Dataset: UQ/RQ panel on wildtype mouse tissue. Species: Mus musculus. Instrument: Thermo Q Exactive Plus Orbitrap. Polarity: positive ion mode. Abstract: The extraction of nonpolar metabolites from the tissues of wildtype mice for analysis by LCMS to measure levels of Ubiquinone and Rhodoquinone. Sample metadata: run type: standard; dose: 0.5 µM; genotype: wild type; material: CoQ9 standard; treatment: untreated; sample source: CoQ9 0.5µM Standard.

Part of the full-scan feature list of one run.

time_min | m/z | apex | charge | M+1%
2.27 | 647.460 | 5.1e4 | - | -
2.34 | 663.454 | 2.9e5 | 1 | 50
2.34 | 647.460 | 9.3e4 | 1 | 46
2.34 | 680.482 | 5.1e4 | 1 | 42
2.46 | 647.460 | 4.4e4 | - | -
2.54 | 663.455 | 8.3e5 | 1 | 49
2.54 | 647.460 | 4.0e5 | 1 | 46
2.54 | 680.481 | 1.7e5 | 1 | 42
2.54 | 708.509 | 1.4e5 | 1 | 45
2.54 | 641.367 | 9.0e4 | 1 | 43
2.54 | 685.392 | 7.6e4 | - | -
2.54 | 729.419 | 5.8e4 | 1 | 42
2.54 | 625.393 | 5.0e4 | 1 | 32
2.54 | 601.524 | 4.3e4 | 1 | 49
2.54 | 669.419 | 4.1e4 | 1 | 46
2.65 | 647.460 | 5.1e4 | 1 | 47
2.79 | 663.455 | 4.7e5 | 1 | 48
2.79 | 647.460 | 1.9e5 | 1 | 48
2.79 | 680.482 | 8.5e4 | 1 | 38
2.79 | 708.506 | 7.3e4 | - | -
2.84 | 701.410 | 4.8e4 | - | -
2.94 | 663.455 | 3.1e5 | 1 | 52
2.94 | 647.460 | 1.2e5 | 1 | 42
2.94 | 680.482 | 4.6e4 | 1 | 49
3.04 | 647.460 | 4.7e4 | 1 | 52
3.21 | 647.460 | 4.0e4 | - | -
3.32 | 701.410 | 4.5e4 | - | -
3.58 | 663.455 | 3.4e5 | 1 | 53
3.58 | 647.460 | 1.8e5 | 1 | 47
3.58 | 680.481 | 8.8e4 | 1 | 43
3.58 | 641.367 | 7.4e4 | 1 | 36
3.58 | 857.761 | 6.0e4 | - | -
3.58 | 685.392 | 5.5e4 | - | -
3.58 | 855.742 | 5.3e4 | 1 | 69
3.58 | 601.524 | 4.3e4 | 1 | 45
3.58 | 729.419 | 4.2e4 | 1 | 39
3.69 | 647.460 | 4.8e4 | - | -
3.86 | 647.460 | 5.7e4 | - | -
3.92 | 685.407 | 5.8e4 | - | -
3.92 | 810.598 | 4.3e4 | 1 | 48
3.93 | 788.618 | 1.1e5 | - | -
3.93 | 786.603 | 1.0e5 | - | -
3.93 | 761.591 | 4.8e4 | - | -
3.93 | 816.711 | 3.9e4 | - | -
3.94 | 787.596 | 4.9e4 | - | -
3.97 | 815.711 | 6.9e4 | - | -
3.99 | 814.644 | 6.2e4 | - | -
4.02 | 760.586 | 1.0e5 | - | -
4.03 | 789.624 | 5.2e4 | - | -
4.03 | 787.604 | 4.7e4 | - | -
4.06 | 758.577 | 5.3e4 | 1 | 59
4.08 | 675.677 | 5.2e5 | 1 | 49
4.08 | 796.649 | 1.5e5 | 1 | 51
4.09 | 628.196 | 1.9e6 | 1 | 59
4.09 | 812.502 | 1.4e5 | 1 | 56
4.09 | 817.465 | 7.2e4 | 1 | 49
4.09 | 766.535 | 4.1e4 | - | -
4.10 | 775.608 | 4.0e4 | 1 | 69
4.12 | 709.507 | 6.3e4 | - | -
4.12 | 778.214 | 4.6e4 | 1 | 78
4.13 | 634.451 | 7.6e4 | - | -
4.13 | 614.482 | 4.6e4 | - | -
4.13 | 774.592 | 4.0e4 | - | -
4.13 | 619.443 | 4.0e4 | - | -
4.14 | 672.527 | 7.5e4 | - | -
4.16 | 628.499 | 8.5e4 | - | -
4.16 | 610.620 | 6.7e4 | 1 | 39
4.16 | 752.502 | 6.3e4 | 1 | 57
4.16 | 716.552 | 5.3e4 | 1 | 55
4.16 | 600.472 | 4.6e4 | - | -
4.17 | 620.438 | 1.9e5 | - | -
4.17 | 686.543 | 5.7e4 | 1 | 46
4.17 | 730.566 | 5.0e4 | - | -
4.17 | 635.466 | 4.2e4 | - | -
4.17 | 616.467 | 4.1e4 | - | -
4.18 | 678.478 | 8.0e4 | - | -
4.18 | 896.755 | 4.8e4 | - | -
4.19 | 722.502 | 7.6e4 | - | -
4.19 | 642.513 | 7.3e4 | - | -
4.19 | 934.553 | 6.6e4 | - | -
4.19 | 706.522 | 6.3e4 | 2 | 68
4.19 | 764.556 | 5.4e4 | - | -
4.19 | 688.524 | 5.1e4 | - | -
4.19 | 700.548 | 5.1e4 | - | -
4.19 | 612.504 | 4.7e4 | 1 | 47
4.19 | 780.574 | 4.4e4 | 2 | 60
4.19 | 744.582 | 4.2e4 | 1 | 55
4.22 | 603.454 | 8.2e4 | - | -
4.22 | 856.518 | 7.6e4 | 1 | 63
4.22 | 736.537 | 4.9e4 | - | -
4.23 | 648.478 | 6.8e4 | 2 | 63
4.23 | 735.544 | 6.8e4 | 2 | 59
4.23 | 793.579 | 5.7e4 | 2 | 51
4.23 | 658.510 | 4.9e4 | - | -
4.24 | 702.215 | 2.1e6 | 1 | 68
4.24 | 641.366 | 2.2e5 | 1 | 33
4.24 | 625.393 | 1.5e5 | - | -
4.24 | 729.417 | 1.2e5 | - | -
4.24 | 669.417 | 1.1e5 | - | -
4.24 | 677.498 | 7.8e4 | 2 | 53
4.24 | 773.447 | 7.7e4 | - | -
4.24 | 632.639 | 7.6e4 | - | -
4.24 | 607.390 | 6.4e4 | 1 | 39
4.24 | 908.695 | 5.9e4 | - | -
4.24 | 601.516 | 5.8e4 | - | -
4.24 | 757.452 | 4.9e4 | - | -
4.24 | 629.484 | 4.5e4 | 1 | 60
4.24 | 605.412 | 3.9e4 | - | -
4.24 | 854.234 | 3.8e4 | 1 | 54
4.24 | 939.750 | 3.8e4 | - | -
4.25 | 674.516 | 2.0e5 | - | -
4.25 | 690.529 | 2.0e5 | - | -
4.25 | 702.539 | 6.6e4 | 1 | 65
4.25 | 822.604 | 4.4e4 | 2 | 62
4.26 | 656.515 | 4.6e4 | - | -
4.26 | 765.066 | 4.3e4 | - | -
4.26 | 610.608 | 4.1e4 | - | -
4.26 | 880.629 | 4.0e4 | - | -
4.27 | 644.500 | 5.4e4 | - | -
4.27 | 657.510 | 5.0e4 | - | -
4.28 | 661.512 | 1.5e5 | 2 | 73
4.28 | 632.485 | 1.3e5 | 2 | 76
4.28 | 720.550 | 8.3e4 | - | -
4.28 | 603.442 | 7.4e4 | - | -
4.28 | 603.967 | 6.5e4 | - | -
4.28 | 923.770 | 4.6e4 | - | -
4.28 | 918.714 | 4.6e4 | - | -
4.28 | 752.518 | 4.5e4 | - | -
4.28 | 838.630 | 3.8e4 | - | -
4.29 | 962.627 | 8.9e4 | 1 | 65
4.29 | 817.452 | 4.5e4 | - | -
4.29 | 626.395 | 4.1e4 | - | -
4.29 | 796.542 | 3.8e4 | 1 | 82
4.30 | 659.528 | 3.9e4 | - | -
4.30 | 871.750 | 3.9e4 | - | -
4.31 | 749.071 | 1.3e5 | 2 | 58
4.31 | 662.519 | 6.8e4 | - | -
4.32 | 691.029 | 1.3e5 | 2 | 58
4.33 | 719.549 | 1.7e5 | 2 | 74
4.33 | 777.590 | 1.3e5 | 2 | 79
4.34 | 748.567 | 1.6e5 | 1 | 49
4.34 | 695.441 | 9.1e4 | - | -
4.34 | 621.440 | 8.3e4 | - | -
4.34 | 713.437 | 7.7e4 | - | -
4.34 | 610.611 | 5.0e4 | - | -
4.34 | 925.698 | 4.5e4 | - | -
4.34 | 888.787 | 4.4e4 | - | -
4.34 | 730.424 | 4.2e4 | - | -
4.34 | 611.353 | 3.9e4 | - | -
4.36 | 923.755 | 6.8e4 | - | -
4.36 | 872.779 | 4.0e4 | - | -
4.37 | 776.234 | 1.6e6 | 1 | 74
4.37 | 679.450 | 1.9e5 | - | -
4.37 | 781.223 | 1.1e5 | - | -
4.37 | 604.449 | 8.8e4 | - | -
4.37 | 724.505 | 8.5e4 | - | -
4.37 | 797.163 | 7.3e4 | 1 | 76
4.37 | 782.212 | 5.1e4 | - | -
4.38 | 806.608 | 1.0e5 | 2 | 85
4.38 | 835.628 | 7.5e4 | 2 | 92
4.38 | 619.431 | 4.1e4 | - | -
4.41 | 656.228 | 6.6e4 | - | -
4.41 | 865.154 | 5.1e4 | 1 | 25
4.42 | 865.677 | 8.1e4 | - | -
4.42 | 864.642 | 6.2e4 | - | -
4.42 | 886.720 | 5.7e4 | - | -
4.42 | 940.749 | 4.6e4 | - | -
4.42 | 951.708 | 4.4e4 | - | -
4.43 | 621.435 | 7.3e4 | - | -
4.43 | 923.735 | 6.6e4 | - | -
4.43 | 882.670 | 6.1e4 | - | -
4.43 | 906.663 | 4.6e4 | - | -
4.43 | 927.711 | 4.5e4 | - | -
4.43 | 679.465 | 3.9e4 | - | -
4.43 | 890.782 | 3.9e4 | - | -
4.44 | 655.492 | 3.9e4 | - | -
4.50 | 850.253 | 1.1e6 | 1 | 82
4.50 | 855.243 | 9.6e4 | - | -
4.50 | 871.182 | 6.3e4 | 1 | 88
4.50 | 856.228 | 4.5e4 | - | -
4.54 | 713.445 | 5.5e4 | - | -
4.55 | 607.392 | 2.6e5 | - | -
4.55 | 652.451 | 1.1e5 | 1 | 50
4.56 | 631.492 | 2.4e5 | 1 | 47
4.56 | 659.528 | 1.3e5 | - | -
4.56 | 673.490 | 4.1e4 | - | -
4.56 | 609.420 | 4.1e4 | - | -
4.57 | 730.247 | 5.3e4 | 1 | 73
4.57 | 649.448 | 4.8e4 | 1 | 43
4.57 | 899.751 | 3.8e4 | - | -
4.58 | 764.670 | 4.0e4 | - | -
4.59 | 618.316 | 1.2e5 | 1 | 38
4.61 | 647.461 | 2.2e5 | 1 | 50
4.61 | 662.595 | 4.2e4 | - | -
4.62 | 961.791 | 4.7e4 | - | -
4.62 | 960.774 | 4.7e4 | - | -
4.64 | 610.627 | 7.4e4 | 1 | 40
4.64 | 858.668 | 3.8e4 | - | -
4.65 | 940.734 | 4.3e4 | - | -
4.66 | 778.689 | 4.1e4 | - | -
4.67 | 924.270 | 3.6e5 | 1 | 88
4.67 | 618.561 | 5.8e4 | 1 | 33
4.67 | 600.612 | 4.6e4 | - | -
4.67 | 863.634 | 4.1e4 | - | -
4.67 | 801.606 | 4.1e4 | - | -
4.68 | 945.197 | 7.4e4 | - | -
4.68 | 886.712 | 6.8e4 | - | -
4.68 | 872.741 | 6.5e4 | - | -
4.68 | 871.739 | 6.3e4 | - | -
4.68 | 861.623 | 5.5e4 | - | -
4.68 | 679.458 | 5.4e4 | - | -
4.68 | 947.196 | 5.3e4 | - | -
4.68 | 929.253 | 5.2e4 | - | -
4.68 | 696.471 | 4.5e4 | - | -
4.68 | 799.582 | 4.1e4 | - | -
4.68 | 835.576 | 4.0e4 | - | -
4.68 | 766.536 | 4.0e4 | - | -
4.69 | 623.386 | 2.7e5 | 1 | 40
4.69 | 724.506 | 7.3e4 | 1 | 49
4.69 | 924.768 | 5.4e4 | - | -
4.69 | 834.586 | 5.2e4 | - | -
4.69 | 814.636 | 4.2e4 | - | -
4.70 | 773.580 | 9.2e4 | - | -
4.70 | 706.501 | 6.0e4 | - | -
4.70 | 765.382 | 5.1e4 | - | -
4.70 | 819.590 | 4.4e4 | - | -
4.71 | 663.454 | 4.2e7 | 1 | 46
4.71 | 680.480 | 1.2e7 | 1 | 47
4.71 | 708.511 | 5.9e6 | 1 | 50
4.71 | 685.434 | 4.7e6 | 1 | 47
4.71 | 701.408 | 3.1e6 | 1 | 48
4.71 | 736.542 | 2.3e6 | 1 | 53
4.71 | 607.391 | 1.2e6 | 1 | 45
4.71 | 792.601 | 3.9e5 | 1 | 57
4.71 | 732.939 | 3.5e5 | 1 | 51
4.71 | 807.405 | 3.4e5 | 1 | 64
4.71 | 663.687 | 3.0e5 | 1 | 48
4.71 | 663.219 | 2.7e5 | 1 | 47
4.71 | 806.404 | 2.4e5 | - | -
4.71 | 975.769 | 1.8e5 | 1 | 78
4.71 | 797.377 | 1.6e5 | - | -
4.71 | 798.368 | 1.3e5 | 1 | 69
4.71 | 766.380 | 1.2e5 | 1 | 59
4.71 | 663.756 | 1.0e5 | 1 | 43
4.71 | 752.950 | 9.6e4 | - | -
4.71 | 796.381 | 9.4e4 | - | -
4.71 | 774.571 | 8.6e4 | - | -
4.71 | 663.153 | 8.3e4 | 1 | 50
4.71 | 680.724 | 7.2e4 | 1 | 59
4.71 | 648.422 | 7.0e4 | - | -
4.71 | 663.821 | 4.4e4 | 3 | 94
4.72 | 726.461 | 8.1e5 | 1 | 50
4.72 | 750.522 | 5.2e5 | 1 | 51
4.72 | 762.557 | 3.2e5 | 1 | 57
4.72 | 907.681 | 2.4e5 | - | -
4.72 | 836.573 | 2.0e5 | 1 | 71
4.72 | 764.565 | 1.7e5 | 1 | 35
4.72 | 892.696 | 1.6e5 | - | -
4.72 | 722.514 | 1.5e5 | 1 | 47
4.72 | 920.730 | 1.5e5 | - | -
4.72 | 934.704 | 1.2e5 | - | -
4.72 | 753.952 | 1.1e5 | - | -
4.72 | 906.699 | 1.1e5 | - | -
4.72 | 753.436 | 9.3e4 | 1 | 76
4.72 | 615.624 | 8.7e4 | - | -
4.72 | 713.439 | 7.6e4 | 1 | 43
4.72 | 775.563 | 7.1e4 | 1 | 59
4.72 | 925.689 | 7.0e4 | - | -
4.72 | 951.694 | 6.1e4 | - | -
4.72 | 943.720 | 5.8e4 | - | -
4.72 | 932.677 | 5.3e4 | - | -
4.72 | 814.649 | 5.2e4 | - | -
4.72 | 927.690 | 5.1e4 | - | -
4.72 | 721.502 | 5.0e4 | - | -
4.72 | 663.088 | 4.4e4 | - | -
4.72 | 662.440 | 4.3e4 | - | -
4.72 | 649.433 | 4.3e4 | - | -
4.72 | 842.680 | 4.2e4 | - | -
4.72 | 773.445 | 4.2e4 | 1 | 41
4.72 | 610.594 | 4.2e4 | - | -
4.72 | 811.577 | 3.9e4 | - | -
4.72 | 633.419 | 3.8e4 | - | -
4.73 | 731.490 | 2.1e5 | 1 | 47
4.73 | 833.592 | 9.3e4 | - | -
4.73 | 924.749 | 5.4e4 | - | -
4.74 | 734.648 | 4.0e4 | 1 | 45
4.75 | 914.740 | 7.2e4 | - | -
4.76 | 614.625 | 2.3e5 | - | -
4.76 | 941.720 | 6.5e4 | - | -
4.76 | 841.693 | 6.2e4 | 1 | 58
4.76 | 872.768 | 4.9e4 | - | -
4.76 | 929.673 | 4.7e4 | - | -
4.76 | 926.713 | 4.7e4 | - | -
4.76 | 888.781 | 4.5e4 | - | -
4.76 | 899.729 | 4.2e4 | - | -
4.76 | 657.509 | 4.2e4 | - | -
4.76 | 843.710 | 4.0e4 | - | -
4.78 | 690.628 | 6.2e4 | 1 | 46
4.78 | 658.604 | 4.1e4 | 1 | 37
4.80 | 632.634 | 6.4e4 | - | -
4.80 | 621.437 | 5.1e4 | - | -
4.80 | 916.683 | 4.6e4 | - | -
4.80 | 953.729 | 4.2e4 | - | -
4.80 | 671.468 | 4.1e4 | - | -
4.81 | 748.671 | 4.4e4 | 1 | 52
4.81 | 677.475 | 4.1e4 | - | -
4.82 | 752.509 | 4.4e4 | - | -
4.85 | 646.600 | 8.2e4 | 1 | 42
4.85 | 615.588 | 5.7e4 | - | -
4.87 | 704.641 | 5.2e4 | 1 | 48
4.88 | 632.642 | 7.3e4 | - | -
4.89 | 940.745 | 4.3e4 | - | -
4.90 | 923.758 | 8.5e4 | - | -
4.90 | 940.751 | 5.4e4 | - | -
4.90 | 872.765 | 4.1e4 | - | -
4.93 | 602.579 | 7.8e4 | - | -
4.93 | 628.599 | 5.5e4 | 1 | 37
4.93 | 949.676 | 4.3e4 | - | -
4.93 | 601.520 | 3.9e4 | - | -
4.94 | 998.290 | 4.3e5 | 1 | 72
4.94 | 660.614 | 6.7e4 | 1 | 49
4.98 | 647.460 | 6.0e6 | 1 | 46
4.98 | 750.408 | 1.2e6 | 1 | 50
4.98 | 681.415 | 1.4e5 | 1 | 45
4.98 | 709.384 | 1.3e5 | 1 | 49
4.98 | 716.442 | 9.7e4 | 2 | 97
4.98 | 710.516 | 4.7e4 | - | -
5.01 | 610.185 | 4.9e6 | 1 | 58
5.01 | 631.114 | 6.0e5 | 1 | 62
5.01 | 634.113 | 1.4e5 | 1 | 45
5.01 | 605.527 | 6.1e4 | - | -
5.01 | 887.696 | 5.1e4 | - | -
5.01 | 926.707 | 4.6e4 | - | -
5.01 | 929.670 | 4.2e4 | - | -
5.01 | 947.695 | 3.8e4 | - | -
5.03 | 621.545 | 4.2e4 | 1 | 49
5.04 | 603.525 | 4.2e5 | 1 | 38
5.04 | 616.590 | 9.4e4 | 1 | 39
5.04 | 914.742 | 5.3e4 | - | -
5.04 | 813.606 | 4.8e4 | - | -
5.05 | 610.627 | 3.9e5 | 1 | 45
5.05 | 638.660 | 1.1e5 | 1 | 48
5.07 | 787.581 | 4.0e4 | - | -
5.10 | 652.639 | 3.9e4 | - | -
5.12 | 899.754 | 4.6e4 | - | -
5.12 | 945.717 | 3.8e4 | - | -
5.14 | 923.744 | 1.0e5 | - | -
5.14 | 630.622 | 8.1e4 | 1 | 28
5.14 | 925.710 | 5.8e4 | - | -
5.14 | 621.440 | 4.9e4 | - | -
5.14 | 842.700 | 3.9e4 | - | -
5.17 | 888.784 | 4.1e4 | - | -
5.34 | 612.610 | 2.2e5 | - | -
5.34 | 610.608 | 5.5e4 | - | -
5.34 | 929.670 | 5.0e4 | 1 | 47
5.35 | 923.762 | 1.0e5 | 1 | 54
5.35 | 914.734 | 6.5e4 | - | -
5.35 | 601.519 | 4.4e4 | - | -
5.35 | 899.752 | 4.3e4 | - | -
5.35 | 953.718 | 4.1e4 | - | -
5.35 | 629.477 | 3.9e4 | - | -
5.35 | 839.668 | 3.9e4 | - | -
5.36 | 705.133 | 2.8e5 | 1 | 67
5.36 | 981.280 | 6.6e4 | 1 | 91
5.37 | 684.204 | 2.1e6 | 1 | 65
5.41 | 980.279 | 6.4e4 | - | -
5.43 | 600.461 | 5.9e4 | - | -
5.44 | 628.375 | 1.7e5 | 1 | 41
5.44 | 631.557 | 1.2e5 | - | -
5.44 | 923.747 | 9.7e4 | - | -
5.44 | 925.696 | 7.5e4 | 1 | 62
5.44 | 914.731 | 7.0e4 | - | -
5.44 | 632.551 | 4.8e4 | 1 | 22
5.44 | 863.644 | 4.6e4 | - | -
5.44 | 673.484 | 4.0e4 | - | -
5.45 | 615.578 | 7.0e5 | 1 | 42
5.45 | 613.616 | 1.0e5 | - | -
5.45 | 887.704 | 6.6e4 | - | -
5.45 | 916.684 | 5.3e4 | - | -
5.45 | 600.613 | 4.9e4 | - | -
5.45 | 929.677 | 4.6e4 | - | -
5.45 | 621.435 | 4.5e4 | - | -
5.45 | 855.632 | 4.1e4 | - | -
5.46 | 638.660 | 1.3e5 | 1 | 46
5.50 | 699.600 | 1.1e5 | 1 | 46
5.50 | 721.588 | 7.1e4 | - | -
5.50 | 737.551 | 4.5e4 | - | -
5.50 | 949.685 | 4.0e4 | - | -
5.51 | 923.766 | 9.4e4 | - | -
5.61 | 925.695 | 4.9e4 | - | -
5.61 | 729.408 | 3.9e4 | - | -
5.62 | 795.633 | 4.9e4 | - | -
5.62 | 722.504 | 4.4e4 | - | -
5.62 | 833.596 | 3.8e4 | - | -
5.63 | 839.667 | 3.9e4 | - | -
5.69 | 923.762 | 1.1e5 | - | -
5.69 | 863.645 | 4.5e4 | - | -
5.69 | 879.649 | 4.4e4 | - | -
5.74 | 923.749 | 9.9e4 | - | -
5.74 | 924.767 | 5.5e4 | - | -
